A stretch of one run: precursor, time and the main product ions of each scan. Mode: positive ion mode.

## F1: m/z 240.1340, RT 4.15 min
[
85.0317/208,
89.1029/85,
96.0952/75,
103.9730/189,
105.0345/358,
105.0521/179,
111.0774/160,
113.0640/143,
117.0684/140,
117.0921/75,
121.1053/218,
129.9572/166,
135.1222/222,
141.0953/160,
159.0997/156,
163.0777/1000,
164.0822/189,
165.0670/130,
168.1435/147,
171.1104/114,
181.1236/140,
182.9205/49,
183.0980/173,
185.0831/166,
203.1017/169,
221.1110/150,
223.1731/153,
223.1998/169
]

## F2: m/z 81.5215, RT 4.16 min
[
79.0186/1000
]

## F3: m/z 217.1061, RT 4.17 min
[
81.8901/183,
95.0886/221,
105.0353/1000,
106.0346/138,
160.9860/249,
165.0928/201,
179.0034/183,
179.9993/218,
181.0784/135,
183.1036/138,
193.7694/170,
195.0477/242,
197.0167/266,
200.0792/135,
201.0955/173,
204.0521/170,
215.0278/183
]

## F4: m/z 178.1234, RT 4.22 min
[
85.0297/353,
87.0450/238,
119.0493/1000,
125.0970/377,
129.0091/606,
137.0932/426,
141.0526/410,
147.0744/385,
152.0065/221,
160.0863/394,
161.1217/582,
164.9798/385,
166.0540/172,
178.1238/869
]

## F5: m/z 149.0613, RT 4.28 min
[
85.8767/23,
90.9795/39,
93.0675/34,
103.0282/29,
104.9581/38,
105.0328/190,
106.0368/39,
106.8709/20,
130.0747/31,
149.0604/1000
]

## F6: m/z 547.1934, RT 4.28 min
[
233.0812/160,
337.1055/1000,
338.1078/224
]

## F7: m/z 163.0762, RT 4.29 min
[
84.9655/259,
103.8937/228,
105.0355/183,
106.0362/210,
163.0769/1000
]

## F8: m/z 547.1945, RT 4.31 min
[
117.9949/30,
233.0811/146,
234.0820/48,
306.1710/30,
332.0421/33,
337.1051/1000,
338.1068/228,
339.1105/52,
407.0595/43
]

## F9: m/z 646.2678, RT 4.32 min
[
121.1051/201,
131.0834/143,
149.0598/825,
150.0644/143,
151.0645/138,
188.0831/148,
223.0717/190,
250.8478/169,
289.1346/151,
307.0760/153,
308.1917/143,
315.1212/730,
316.1217/138,
337.1061/1000,
338.1032/172,
365.1401/180,
381.0031/153,
389.0931/190,
412.1156/153,
416.1488/161,
435.1030/130,
527.0702/169,
532.5425/172,
533.0197/127,
544.1284/135,
566.0601/161,
610.3294/220,
610.9926/172
]

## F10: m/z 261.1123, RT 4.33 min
[
133.1032/125,
139.0813/108,
143.1095/170,
151.0427/93,
153.0994/15,
181.0566/83,
186.1256/115,
187.9880/133,
188.8939/95,
206.9184/135,
207.0528/150,
207.1100/113,
219.0524/75,
223.1106/123,
225.0507/153,
225.1493/135,
227.1581/95,
229.9710/168,
243.1318/153,
245.1569/100,
261.1124/1000
]

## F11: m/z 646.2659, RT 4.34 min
[
98.0695/93,
117.0705/115,
133.1055/73,
144.1792/75,
149.0599/1000,
150.0718/100,
185.0478/99,
186.7743/87,
200.1969/106,
263.9937/86,
296.9616/69,
305.1635/87,
315.1249/196,
315.1794/100,
332.1447/92,
333.1573/79,
333.1954/86,
335.1820/83,
337.1087/458,
353.0964/96,
354.0945/70,
365.1292/66,
378.9654/70,
435.1533/105,
449.1558/87,
498.0590/70,
565.5454/80,
608.2889/82
]

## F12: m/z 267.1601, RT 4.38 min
[
87.0801/848,
107.9752/939,
111.0770/788,
121.0655/818,
125.0968/257,
145.1017/848,
163.1185/772,
183.1754/939,
184.1209/167,
184.2261/439,
196.1026/318,
203.0557/560,
209.1156/970,
221.1457/788,
231.1324/424,
232.1157/621,
232.8643/151,
232.9827/560,
233.2346/439,
245.0722/485,
245.9630/848,
248.2442/727,
249.0529/591,
249.1031/803,
249.1533/697,
265.1441/1000
]

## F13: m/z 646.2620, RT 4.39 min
[
149.0592/862,
149.0917/203,
150.0615/143,
160.9877/109,
209.1312/123,
265.0146/168,
267.0540/126,
303.1623/161,
307.1418/175,
314.9034/131,
315.1173/625,
316.1241/257,
332.1486/203,
334.1603/153,
337.1052/1000,
365.1368/133,
371.0689/136,
394.0133/141,
398.8896/161,
418.0929/136,
434.0663/106,
437.0990/156,
455.1186/123,
562.6025/148,
605.0850/109,
605.9998/109,
628.1062/121,
638.8882/111
]

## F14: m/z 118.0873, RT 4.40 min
[
99.0461/110,
118.0881/1000
]

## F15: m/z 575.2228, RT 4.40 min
[
163.0778/87,
178.9970/99,
207.1409/101,
233.0769/366,
248.9619/92,
261.1105/331,
267.3302/79,
271.0810/99,
307.6994/94,
337.1036/1000,
337.1714/92,
338.1046/370,
339.1023/86,
339.2084/99,
365.1357/706,
365.7920/110,
366.1392/269,
367.1367/94,
382.1558/110,
407.0620/91,
418.1010/87,
458.9774/99,
471.0138/92,
477.0341/86,
488.0598/89,
540.1378/113,
541.0806/81,
572.1387/82
]

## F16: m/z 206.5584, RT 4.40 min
[
96.0501/371,
105.0373/387,
106.0402/403,
126.9042/48,
149.0990/371,
161.0012/524,
161.0987/290,
164.9822/355,
178.9972/387,
187.1054/363,
190.1221/339,
195.0493/1000,
197.0131/355
]

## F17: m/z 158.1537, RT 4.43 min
[
95.0862/172,
97.0776/212,
97.9688/151,
97.9925/239,
102.0923/185,
113.9658/185,
121.1049/84,
125.0013/141,
139.0692/148,
139.1255/229,
141.0891/185,
147.0526/246,
158.1565/1000
]

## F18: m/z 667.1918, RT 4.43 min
[
146.0130/146,
185.1230/185,
233.0829/174,
242.9948/154,
249.0592/164,
267.0624/154,
297.9310/146,
316.2489/154,
337.1045/182,
338.1093/219,
339.2085/138,
350.2065/143,
351.1196/323,
352.1959/154,
353.0799/1000,
354.0748/331,
355.0823/138,
367.1201/141,
369.9020/156,
385.0253/167,
430.0377/141,
456.1201/138,
457.0630/180,
459.1308/193,
503.0432/167,
616.5272/154,
637.5174/146,
650.9637/151
]

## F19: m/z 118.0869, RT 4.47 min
[
75.0262/115,
75.8809/142,
82.0176/62,
118.0878/1000
]

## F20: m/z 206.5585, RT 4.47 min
[
105.0326/710,
114.8676/496,
117.0725/450,
130.0884/183,
149.0919/405,
158.0705/389,
160.9902/489,
161.0208/351,
181.0377/282,
195.0437/473,
196.9780/183,
197.0073/1000
]

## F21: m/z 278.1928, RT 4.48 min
[
91.0598/478,
105.0315/378,
105.0703/604,
109.0667/459,
117.0717/874,
155.0906/487,
159.0041/406,
179.0851/585,
183.1057/441,
186.0386/459,
191.1022/351,
192.0900/496,
197.0134/585,
203.0928/504,
205.0437/432,
215.0925/658,
217.9356/406,
219.1051/504,
233.1285/450,
233.1864/667,
234.1375/874,
235.0936/423,
248.0755/522,
249.0690/396,
260.1863/478,
261.1620/487,
262.1910/748,
278.1940/1000
]

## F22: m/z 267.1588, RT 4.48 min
[
82.8804/312,
109.1041/469,
112.0809/219,
115.0786/244,
133.0939/206,
135.1381/331,
143.0903/456,
149.0580/181,
153.1336/394,
160.9981/288,
165.0923/356,
166.0668/306,
173.0973/425,
175.0933/281,
182.9739/337,
189.1233/331,
207.1326/319,
215.0312/413,
220.1981/406,
225.0475/600,
228.0185/331,
231.1358/319,
243.0602/244,
251.1281/394,
251.1911/219,
263.0802/225,
265.2578/344,
267.1557/1000
]

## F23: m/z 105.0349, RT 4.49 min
[
84.9618/192,
91.7452/268,
94.6970/77,
105.0340/1000
]

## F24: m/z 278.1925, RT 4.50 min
[
105.0710/150,
109.0666/137,
110.1467/145,
117.0530/113,
117.0745/103,
149.0675/132,
149.0918/189,
155.0818/158,
161.0938/111,
178.0719/145,
179.0823/118,
192.0871/153,
197.0085/166,
199.0281/153,
201.0440/142,
204.0996/192,
218.1084/121,
223.1339/166,
224.1267/126,
233.1341/284,
234.7978/118,
238.9556/108,
239.0724/168,
259.2378/153,
261.1553/150,
261.1842/97,
269.0982/218,
278.1922/1000
]

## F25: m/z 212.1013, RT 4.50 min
[
99.0442/36,
105.0356/290,
105.0681/59,
106.0485/64,
109.0002/41,
118.9750/50,
123.0818/45,
125.0925/54,
125.9856/56,
135.0802/50,
142.0813/63,
145.0706/42,
149.0607/1000,
150.0665/149,
155.1152/67,
163.0297/44,
171.0970/82,
172.1047/59,
183.1540/45,
195.0630/42,
198.0450/52,
212.1028/40
]

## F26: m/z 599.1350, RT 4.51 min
[
155.0731/393,
173.1154/436,
178.9998/547,
192.9062/350,
223.0329/427,
237.1399/427,
265.1443/376,
269.0134/359,
271.0746/402,
285.0655/632,
285.8380/530,
288.2123/427,
307.0165/581,
322.0838/402,
337.1015/487,
339.0000/385,
341.0821/402,
365.1317/1000,
373.0938/521,
389.0380/487,
391.0715/376,
407.0545/889,
409.0443/359,
439.0965/496,
450.0399/393,
464.1581/470,
539.2053/487,
543.1731/470
]

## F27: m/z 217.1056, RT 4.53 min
[
105.0334/1000,
107.0436/398,
123.0862/373,
160.9918/619,
161.9932/347,
164.0923/136,
179.0065/441,
183.1074/780,
194.9435/398,
194.9935/627,
195.0525/958,
195.1684/110,
197.9246/347,
198.0757/636,
201.1031/178,
201.1538/441,
204.0539/568,
217.1064/525
]

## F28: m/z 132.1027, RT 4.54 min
[
86.0972/875,
87.1043/138,
113.9632/188,
132.1045/1000
]

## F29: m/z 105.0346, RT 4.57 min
[
77.0385/393,
105.0328/1000
]

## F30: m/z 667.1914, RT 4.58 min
[
203.0785/162,
215.1331/191,
217.9090/144,
233.1194/213,
256.7474/170,
267.1257/155,
285.0823/144,
311.2316/202,
323.1943/202,
324.0204/144,
337.1080/199,
338.1102/278,
350.2142/148,
351.1833/217,
353.0811/1000,
353.8955/177,
355.0844/188,
365.1577/217,
367.2308/170,
401.7456/235,
438.0724/202,
445.0315/155,
469.0619/177,
555.1825/148,
592.0178/177,
621.0125/267,
633.1986/148,
647.0646/159
]

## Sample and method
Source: Homo sapiens
Instrument: maXis
Preparation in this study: Swab samples analyzed by LC-MS on a C18 column in positive mode, maXis instrument.
Sample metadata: material: skin swab, foot; method: C18 column, positive mode, maXis
Title: Surferbiome London
